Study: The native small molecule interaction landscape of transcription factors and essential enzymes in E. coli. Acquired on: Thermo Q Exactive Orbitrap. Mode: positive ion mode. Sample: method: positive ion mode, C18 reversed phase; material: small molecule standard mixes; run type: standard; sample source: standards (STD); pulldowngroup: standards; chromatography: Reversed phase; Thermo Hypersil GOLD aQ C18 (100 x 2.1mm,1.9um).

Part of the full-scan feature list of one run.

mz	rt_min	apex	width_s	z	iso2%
257.118	4.25	5.1e4	6	-	-
226.180	4.25	4.6e4	15	-	-
258.207	4.25	4.4e4	6	-	-
224.201	4.25	4.2e4	4	-	-
282.170	4.25	3.9e4	4	-	-
299.095	4.25	3.3e4	4	-	-
227.164	4.25	3.3e4	15	-	-
331.120	4.25	3.2e4	6	-	-
286.871	4.25	3.0e4	102	-	-
187.112	4.25	2.0e4	6	-	-
186.149	4.25	1.7e4	6	-	-
395.116	4.27	1.3e5	6	-	-
287.162	4.27	1.0e5	6	-	-
210.157	4.27	2.4e4	4	-	-
169.159	4.27	2.2e4	4	-	-
206.191	4.27	2.1e4	4	-	-
407.242	4.27	1.9e4	6	-	-
269.211	4.29	1.0e5	9	-	-
241.107	4.29	6.7e4	6	-	-
272.855	4.29	4.5e4	13	-	-
286.238	4.29	3.6e4	4	-	-
280.189	4.29	3.3e4	7	-	-
329.176	4.29	2.7e4	12	-	-
319.152	4.29	2.4e4	7	-	-
273.149	4.29	2.4e4	10	-	-
186.928	4.29	2.2e4	11	-	-
393.226	4.29	1.5e4	7	-	-
409.155	4.30	2.3e5	6	-	-
207.138	4.30	2.1e5	7	-	-
456.229	4.30	2.0e5	6	-	-
433.153	4.30	1.6e5	6	1	-
253.180	4.30	1.4e5	7	-	-
239.162	4.30	1.3e5	7	-	-
437.194	4.30	1.1e5	6	1	-
442.213	4.30	9.8e4	4	-	-
432.239	4.30	8.4e4	6	-	-
511.096	4.30	6.8e4	4	-	-
197.118	4.30	6.4e4	8	-	-
245.108	4.30	5.6e4	6	-	-
172.170	4.30	4.2e4	6	-	-
